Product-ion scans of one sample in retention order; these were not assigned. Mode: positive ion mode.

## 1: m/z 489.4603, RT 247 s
177.055; 72 / 189.013; 39 / 215.088; 45 / 221.094; 31 / 239.070; 50 / 251.094; 44 / 295.111; 42 / 339.138; 44 / 401.180; 100 / 445.209; 71

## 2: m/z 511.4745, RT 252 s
317.022; 12 / 406.209; 15 / 449.221; 28 / 464.522; 14 / 467.176; 100 / 492.179; 16 / 492.340; 11 / 493.159; 20 / 494.928; 13 / 508.148; 14

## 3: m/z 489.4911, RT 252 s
145.049; 47 / 177.098; 100 / 215.025; 61 / 239.117; 64 / 251.101; 39 / 283.139; 48 / 295.099; 60 / 383.133; 42 / 401.230; 78 / 445.195; 91

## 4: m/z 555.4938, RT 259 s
259.023; 11 / 305.209; 17 / 361.203; 17 / 379.084; 12 / 449.167; 24 / 467.209; 14 / 511.229; 100 / 537.265; 16 / 537.402; 8 / 538.263; 8

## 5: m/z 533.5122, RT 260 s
177.070; 99 / 189.089; 33 / 215.068; 100 / 239.011; 37 / 251.078; 35 / 283.151; 31 / 295.104; 40 / 339.169; 39 / 445.199; 77 / 489.250; 79

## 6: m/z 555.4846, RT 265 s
259.052; 16 / 313.847; 21 / 317.229; 15 / 361.068; 26 / 405.164; 27 / 511.193; 100 / 512.271; 16 / 513.241; 17 / 518.960; 17 / 537.147; 16

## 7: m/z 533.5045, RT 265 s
177.071; 91 / 189.020; 50 / 207.034; 50 / 239.107; 81 / 283.064; 62 / 295.110; 51 / 339.110; 80 / 383.116; 39 / 445.208; 68 / 489.177; 100

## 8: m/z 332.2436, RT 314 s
180.057; 11 / 196.042; 5 / 296.077; 100 / 297.081; 15 / 313.321; 4 / 314.058; 10

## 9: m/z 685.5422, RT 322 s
352.104; 6 / 354.106; 25 / 599.189; 14 / 643.327; 5 / 666.271; 100 / 667.267; 24 / 668.325; 14 / 669.190; 5

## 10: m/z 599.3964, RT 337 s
354.071; 38 / 405.175; 37 / 489.459; 32 / 511.199; 34 / 537.235; 29 / 554.077; 28 / 555.242; 100 / 567.025; 26 / 571.116; 29 / 581.018; 45

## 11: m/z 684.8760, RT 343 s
210.119; 4 / 354.109; 25 / 368.117; 5 / 370.110; 10 / 599.215; 16 / 643.275; 11 / 665.350; 11 / 666.280; 100 / 667.337; 26 / 668.260; 13

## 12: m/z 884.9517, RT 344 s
396.316; 100 / 397.308; 48 / 412.282; 90 / 413.308; 28 / 704.398; 64 / 720.386; 31 / 738.340; 88 / 739.393; 57 / 866.460; 53 / 867.371; 25

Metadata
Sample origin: Fungi
Instrument: amaZon X
Preparation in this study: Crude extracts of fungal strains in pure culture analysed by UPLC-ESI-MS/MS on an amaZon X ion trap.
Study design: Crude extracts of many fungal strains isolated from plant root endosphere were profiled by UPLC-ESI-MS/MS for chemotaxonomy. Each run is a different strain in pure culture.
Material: crude extract of pure fungal culture
Method: UPLC-ESI-MS/MS, amaZon X
Setting: root endosphere isolate
Title: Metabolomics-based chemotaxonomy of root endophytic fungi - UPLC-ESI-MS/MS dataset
